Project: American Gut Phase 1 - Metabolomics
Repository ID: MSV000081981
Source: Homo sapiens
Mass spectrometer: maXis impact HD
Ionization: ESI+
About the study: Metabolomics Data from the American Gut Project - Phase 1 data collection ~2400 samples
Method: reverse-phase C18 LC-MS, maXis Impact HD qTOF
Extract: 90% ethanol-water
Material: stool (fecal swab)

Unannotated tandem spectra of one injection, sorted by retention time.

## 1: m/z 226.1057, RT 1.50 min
> 33 % | 81.038	87.034	109.075	119.977	122.060	126.056	131.061	135.951	142.089	163.110	166.058	183.099	204.127	210.121

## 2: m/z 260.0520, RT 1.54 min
> 33 % | 84.080	86.094	260.052
8–33 % | 153.067	159.052	167.092	186.089	201.074	209.090	223.086	233.046	242.092	247.075	257.048

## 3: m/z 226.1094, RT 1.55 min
> 33 % | 226.107
8–33 % | 126.053
≤ 8 % | 117.979	123.075	125.074	137.099	141.000	154.051	159.139	161.109	183.969	186.962	208.111	209.100

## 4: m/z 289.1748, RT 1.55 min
> 33 % | 289.175
8–33 % | 84.079	86.097	152.054	152.080	154.085	156.056	162.964	198.107	202.109	237.067	264.936	273.095	280.121

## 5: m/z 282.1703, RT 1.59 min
> 33 % | 282.169
8–33 % | 118.085	139.080	143.117	154.048	193.035	207.118	255.024	264.125	272.157
≤ 8 % | 125.020	129.102	135.042	265.021

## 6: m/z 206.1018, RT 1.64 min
> 33 % | 118.064	146.060	188.071
8–33 % | 130.064	132.082	143.072	147.115	178.053	189.076
≤ 8 % | 84.957	115.054	142.064	170.063	176.059

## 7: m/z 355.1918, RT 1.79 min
> 33 % | 355.189
8–33 % | 124.073	181.095	195.119	211.115	219.073	229.121	232.063	263.146	264.122	266.143	289.151	294.037	307.023

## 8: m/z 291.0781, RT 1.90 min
> 33 % | 289.088	289.175
8–33 % | 195.052	231.085	246.130	272.094	291.080
≤ 8 % | 153.053	183.065	184.093	191.079	194.087	274.125	289.135

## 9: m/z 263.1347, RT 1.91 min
> 33 % | 261.130	263.136
≤ 8 % | 79.054

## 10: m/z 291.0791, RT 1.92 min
> 33 % | 289.090	289.177	291.082
8–33 % | 231.081	275.105
≤ 8 % | 128.071	149.110	160.080	176.066	177.040	221.072	232.088	286.203

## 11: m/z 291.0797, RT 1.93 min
> 33 % | 289.089
8–33 % | 289.175
≤ 8 % | 187.079	189.127	231.085

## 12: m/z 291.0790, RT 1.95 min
> 33 % | 289.090
8–33 % | 231.086	289.173	291.083
≤ 8 % | 249.038

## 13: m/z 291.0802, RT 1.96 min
> 33 % | 289.088	291.083
8–33 % | 231.085	289.176
≤ 8 % | 120.080	239.078

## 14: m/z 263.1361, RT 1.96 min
> 33 % | 261.130	263.137

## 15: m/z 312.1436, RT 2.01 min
> 33 % | 118.086	195.066	312.146
8–33 % | 149.058	177.052	211.106
≤ 8 % | 101.058	120.057	121.064	196.072	211.082	215.141	268.171	310.149

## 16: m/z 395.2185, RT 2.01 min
> 33 % | 395.216
8–33 % | 120.078	133.029	176.075	215.094	232.131	248.146	256.287	257.995	377.137	377.210	378.208	386.652	393.213

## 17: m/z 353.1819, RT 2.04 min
> 33 % | 353.182
8–33 % | 130.084	143.088	154.063	178.042	180.092	194.079	198.091	254.101	292.144	292.166	333.145	343.660	351.111

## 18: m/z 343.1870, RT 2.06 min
> 33 % | 343.186
8–33 % | 210.081	341.192
≤ 8 % | 84.082	127.073	183.099	195.026	207.111	210.046	213.119	230.067	285.136	326.099	326.169

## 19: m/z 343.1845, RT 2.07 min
> 33 % | 343.185
8–33 % | 243.134	283.137	325.186
≤ 8 % | 97.068	136.074	174.092	175.105	180.102	225.060	239.114	328.163	341.138	341.178

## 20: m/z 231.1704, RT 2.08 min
> 33 % | 231.172
8–33 % | 86.095	87.063	101.963	117.074	128.104	133.103	146.071	174.062	184.043	194.107	211.070	213.154	214.097

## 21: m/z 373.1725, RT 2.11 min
> 33 % | 371.192	373.172
8–33 % | 283.140
≤ 8 % | 210.104	211.119	233.142	243.133	271.144	292.167	293.158	311.177	353.178	354.172	371.140

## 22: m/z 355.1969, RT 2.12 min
> 33 % | 355.197
8–33 % | 353.180
≤ 8 % | 192.109	196.104	210.111	227.137	233.127	252.133	269.161	337.189	338.184	339.167	340.225	353.127

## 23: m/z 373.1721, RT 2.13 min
> 33 % | 371.191	373.172
8–33 % | 283.141
≤ 8 % | 86.095	195.114	223.125	237.127	265.131	371.140

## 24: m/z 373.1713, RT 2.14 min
> 33 % | 371.191	373.171
8–33 % | 283.142
≤ 8 % | 284.144

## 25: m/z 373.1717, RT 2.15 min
> 33 % | 371.193	373.171
8–33 % | 283.139
≤ 8 % | 227.175	239.154

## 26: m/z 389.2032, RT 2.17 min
> 33 % | 142.083	153.034	179.033	188.089	198.113	211.125	277.128	298.164	299.169	300.154	344.132	370.154	387.141	387.208

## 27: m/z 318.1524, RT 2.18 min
> 33 % | 303.141	318.153
8–33 % | 87.044	114.064	117.073	175.094	216.109	245.139	272.118	285.131	286.135	316.156	316.186	316.205

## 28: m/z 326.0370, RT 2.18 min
> 33 % | 326.039
8–33 % | 164.070	210.111	225.120	233.035	246.046	248.030	261.031	263.998	279.992	292.100	295.018	310.155	324.148

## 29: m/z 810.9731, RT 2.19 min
> 33 % | 128.069	138.053	170.083	188.090
8–33 % | 146.081	169.071	195.064	321.040	404.143	423.162	429.179	469.690	608.232	710.778

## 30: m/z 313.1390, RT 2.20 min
> 33 % | 208.094	236.092	253.119	260.091	278.103	279.147	296.164	313.136
8–33 % | 162.091	192.101	218.079	237.099	297.156	311.150

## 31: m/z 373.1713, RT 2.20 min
> 33 % | 371.190	373.172
8–33 % | 283.139
≤ 8 % | 137.057	140.070	164.103	237.135	239.152	243.128	256.103	284.136	311.167	339.170	353.081

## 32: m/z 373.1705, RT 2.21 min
> 33 % | 371.189	373.172
8–33 % | 283.139
≤ 8 % | 86.099	132.063	204.100	223.117	237.132	239.149	296.149	308.005	311.169	325.153	371.142

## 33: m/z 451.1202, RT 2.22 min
> 33 % | 451.124
8–33 % | 195.076	449.222
≤ 8 % | 120.045	140.080	182.079	204.075	247.147	259.107	293.102	321.110	331.163	364.087	374.136

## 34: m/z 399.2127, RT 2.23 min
> 33 % | 399.212
8–33 % | 299.160	397.184
≤ 8 % | 115.908	167.083	175.125	191.046	212.095	244.114	286.094	337.172	340.130	382.472	397.146

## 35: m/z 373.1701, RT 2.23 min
> 33 % | 373.171
8–33 % | 283.142	371.191
≤ 8 % | 110.070	196.110	198.120	239.148	251.153	265.119	311.171	313.085	327.162	344.086	354.140

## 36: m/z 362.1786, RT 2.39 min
> 33 % | 362.177
8–33 % | 346.167	360.154	360.204
≤ 8 % | 87.044	118.087	183.110	229.118	245.092	261.129	271.157	272.116	273.069	347.164

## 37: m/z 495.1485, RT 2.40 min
> 33 % | 495.148
8–33 % | 375.196
≤ 8 % | 136.072	199.097	314.174	415.197	436.305	477.251	478.218	485.217	492.225	492.262	493.175	493.203

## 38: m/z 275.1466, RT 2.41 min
> 33 % | 275.145
8–33 % | 131.048	213.117	228.129	273.178
≤ 8 % | 83.051	112.088	125.095	136.067	172.065	173.094	227.102	252.147	268.147

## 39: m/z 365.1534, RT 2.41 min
> 33 % | 363.160	365.157
8–33 % | 182.080
≤ 8 % | 120.079	173.127	215.080	233.093	263.112	305.155	319.146	345.154	347.167	347.194	363.092

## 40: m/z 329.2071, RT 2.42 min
> 33 % | 89.059	133.085	177.112	327.201
8–33 % | 134.089	221.137
≤ 8 % | 90.062	178.115	239.148	283.174	329.205

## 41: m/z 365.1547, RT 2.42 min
> 33 % | 363.161	365.157
8–33 % | 305.156

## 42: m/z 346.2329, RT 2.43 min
> 33 % | 89.059	133.085	327.201
8–33 % | 177.112	328.204
≤ 8 % | 134.089	183.077	221.138	329.206	344.227

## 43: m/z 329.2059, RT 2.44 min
> 33 % | 89.059	133.085	177.112	327.201
8–33 % | 134.089	221.138	283.174
≤ 8 % | 90.063	178.115	239.149	329.205

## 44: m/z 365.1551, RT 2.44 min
> 33 % | 363.162
8–33 % | 305.156

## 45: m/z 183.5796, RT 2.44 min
> 33 % | 161.064
8–33 % | 139.051	162.071	163.026	174.077	181.034
≤ 8 % | 109.124	126.044	136.078	145.017	148.059	161.011	165.041	180.983

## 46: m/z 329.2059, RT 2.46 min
> 33 % | 89.059	133.085	177.112	327.201
8–33 % | 134.088	221.137	283.175
≤ 8 % | 90.062	178.116	239.149	329.205

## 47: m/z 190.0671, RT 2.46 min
> 33 % | 161.064	190.068
8–33 % | 126.044	139.050	148.057
≤ 8 % | 135.051	138.034	145.017	146.040	152.057	155.047	163.027	168.055	177.065

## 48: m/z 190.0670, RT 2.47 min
> 33 % | 190.068
8–33 % | 139.053	146.059	161.064	168.055
≤ 8 % | 126.027	126.048	130.047	135.048	143.122	148.054	153.055	163.029	167.088

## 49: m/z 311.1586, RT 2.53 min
> 33 % | 309.180	311.159
8–33 % | 193.098	209.128
≤ 8 % | 112.039	147.092	210.134	211.110	293.149	294.171

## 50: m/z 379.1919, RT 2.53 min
> 33 % | 377.143	379.192
8–33 % | 319.136	377.208
≤ 8 % | 216.069	255.060	275.130	278.113	279.135	344.174	347.168	350.677	360.182	377.075

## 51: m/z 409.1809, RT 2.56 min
> 33 % | 409.183
8–33 % | 407.188
≤ 8 % | 174.056	189.166	205.088	208.089	242.116	246.114	266.185	268.040	320.160	349.183	391.189	394.185

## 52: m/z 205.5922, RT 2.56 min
> 33 % | 161.064	183.077
8–33 % | 139.050	145.016	148.053	163.027	181.037
≤ 8 % | 135.053	161.015	185.074	189.047

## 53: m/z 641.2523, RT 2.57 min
> 33 % | 371.227
8–33 % | 89.059	133.085	156.011	177.112	271.032	372.231

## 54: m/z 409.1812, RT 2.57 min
> 33 % | 407.188
8–33 % | 349.183	409.184

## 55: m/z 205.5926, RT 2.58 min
> 33 % | 161.063	183.077
8–33 % | 126.043	139.050	145.020	148.055	163.027	181.039	189.044
≤ 8 % | 124.990	142.999	161.015	184.077

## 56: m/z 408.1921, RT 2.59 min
> 33 % | 349.183	408.192
≤ 8 % | 350.186

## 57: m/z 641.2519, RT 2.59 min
> 33 % | 371.228
8–33 % | 89.059	133.086	156.010	177.112	271.032	372.230

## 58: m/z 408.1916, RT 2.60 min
> 33 % | 349.183	408.192
8–33 % | 350.188

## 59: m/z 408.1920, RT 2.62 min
> 33 % | 349.183	408.192
≤ 8 % | 350.187	351.190

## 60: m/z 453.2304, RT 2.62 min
> 33 % | 453.230
8–33 % | 435.221	451.219
≤ 8 % | 263.104	305.154	313.135	339.108	391.195	392.205	432.784	436.223	436.658	437.223	450.229

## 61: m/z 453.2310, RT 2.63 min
> 33 % | 453.230
8–33 % | 435.220	450.231	451.213
≤ 8 % | 147.081	164.068	197.104	232.143	322.137	345.075	434.195	436.216	437.212	451.112

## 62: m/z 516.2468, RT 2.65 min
> 33 % | 146.029	516.247
8–33 % | 100.020	187.111	215.104	231.087	237.120	284.118	303.163	371.235	506.255	513.244	514.248	514.296

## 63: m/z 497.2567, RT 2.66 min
> 33 % | 497.257
8–33 % | 453.201	479.244
≤ 8 % | 163.029	207.056	227.108	233.064	251.081	409.174	454.201	480.243	481.249	495.238	495.287

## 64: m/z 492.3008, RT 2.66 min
> 33 % | 87.043	439.255	492.304
8–33 % | 89.058	133.082	175.093	177.108	219.117	227.110	263.151	415.255	440.265	453.195	479.245

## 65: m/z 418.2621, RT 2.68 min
> 33 % | 89.059	133.085	134.089	177.112	416.257
8–33 % | 90.063	178.115	221.137	222.141	415.254
≤ 8 % | 87.044	135.089	328.206	372.232

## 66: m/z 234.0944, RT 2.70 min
> 33 % | 234.095
8–33 % | 161.065	183.078	205.091
≤ 8 % | 117.040	139.050	147.040	159.052	160.042	174.071	177.044	181.039	203.075	207.049

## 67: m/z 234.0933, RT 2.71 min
> 33 % | 234.094
8–33 % | 139.052	146.040	161.065	183.078	205.089
≤ 8 % | 126.046	145.017	148.055	155.046	168.053	174.075	181.034	207.051

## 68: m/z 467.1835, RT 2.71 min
> 33 % | 465.194
8–33 % | 407.188	467.187

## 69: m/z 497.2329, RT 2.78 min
> 33 % | 495.241
8–33 % | 437.236	497.237

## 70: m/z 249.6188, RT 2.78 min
> 33 % | 205.089	207.054	227.104
8–33 % | 145.016	161.064	163.027	183.078	189.046	196.084	225.068	233.069
≤ 8 % | 89.060	174.074	181.041

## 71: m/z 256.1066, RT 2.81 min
> 33 % | 256.107
8–33 % | 146.041	183.078	205.089	227.105	251.077
≤ 8 % | 139.053	147.035	161.064	168.050	174.074	196.086	203.075	247.090

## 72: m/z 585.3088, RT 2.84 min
> 33 % | 585.310
8–33 % | 567.300
≤ 8 % | 89.059	122.058	477.206	478.204	541.254	542.261	568.248	568.306	569.292	582.364	583.230	583.293

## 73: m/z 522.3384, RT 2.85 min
> 33 % | 89.059	133.085	503.306	520.333
8–33 % | 177.112	271.130	504.310
≤ 8 % | 221.137	505.311	522.336

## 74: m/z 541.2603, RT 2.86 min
> 33 % | 541.262
≤ 8 % | 129.101	133.086	140.074	164.072	182.079	183.074	271.127	374.089	388.169	407.161	503.320	538.273	539.261

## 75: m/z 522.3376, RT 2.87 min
> 33 % | 89.059	133.085	503.306	520.332
8–33 % | 177.112	221.138	504.309
≤ 8 % | 271.130	505.312	522.338

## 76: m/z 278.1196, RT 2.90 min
> 33 % | 278.121
8–33 % | 159.047	161.066	168.053	183.078	205.091	225.086	227.106	249.114
≤ 8 % | 86.097	145.017	174.073	181.059	251.079

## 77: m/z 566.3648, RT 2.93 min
> 33 % | 133.086	547.333	564.360
8–33 % | 89.059	177.112	548.336
≤ 8 % | 221.138	549.339	566.363

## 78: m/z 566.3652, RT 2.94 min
> 33 % | 89.059	133.086	547.333	564.359
8–33 % | 177.112	548.337
≤ 8 % | 221.138	293.144	566.366

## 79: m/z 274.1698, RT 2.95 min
> 33 % | 89.059	133.085
8–33 % | 80.054	102.066	124.081	155.099	177.111
≤ 8 % | 90.063	111.075	146.093	168.107	221.145

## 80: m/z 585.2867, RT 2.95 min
> 33 % | 585.290
8–33 % | 583.294
≤ 8 % | 133.092	174.077	181.118	255.116	294.147	525.288	550.366	567.961	582.316

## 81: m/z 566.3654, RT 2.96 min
> 33 % | 89.059	133.085	547.333	564.360
8–33 % | 177.112	548.336
≤ 8 % | 221.137	566.364

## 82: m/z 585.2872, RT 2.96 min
> 33 % | 583.294
8–33 % | 525.288	585.292

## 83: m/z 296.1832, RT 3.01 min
> 33 % | 89.059	133.085	177.111
8–33 % | 80.054	102.067	124.081	155.099
≤ 8 % | 90.063	107.069	134.089	146.092	168.106	199.126

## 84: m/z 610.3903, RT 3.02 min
> 33 % | 591.359	608.385
8–33 % | 89.059	133.085	177.111	592.362
≤ 8 % | 610.390

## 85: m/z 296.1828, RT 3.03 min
> 33 % | 89.059	133.085
8–33 % | 80.054	102.067	124.080	146.093	155.099	177.111
≤ 8 % | 87.042	90.062	107.070	134.088	199.126	221.139

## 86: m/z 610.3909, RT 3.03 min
> 33 % | 591.359	608.386
8–33 % | 89.059	133.085	177.112	592.361
≤ 8 % | 610.391

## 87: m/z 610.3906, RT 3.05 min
> 33 % | 591.359	608.386
8–33 % | 89.059	133.085	177.112	592.362
≤ 8 % | 87.044	610.390

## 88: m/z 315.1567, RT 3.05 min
> 33 % | 315.156
8–33 % | 251.080	293.141
≤ 8 % | 89.059	144.077	163.030	189.045	196.086	207.054	227.105	233.069	249.119	271.131	277.092

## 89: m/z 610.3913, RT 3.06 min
> 33 % | 591.359	608.385
8–33 % | 89.059	133.085	177.112	592.363
≤ 8 % | 610.392

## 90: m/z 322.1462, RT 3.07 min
> 33 % | 322.148
8–33 % | 136.075	164.070	168.055	181.062	182.080	203.072	247.099	251.081	271.129
≤ 8 % | 95.047	146.041	190.070	196.095

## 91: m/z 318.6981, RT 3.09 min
> 33 % | 89.059	133.086	177.112
8–33 % | 80.054	102.067	124.080	146.094	155.099	221.139
≤ 8 % | 90.063	111.073	199.125
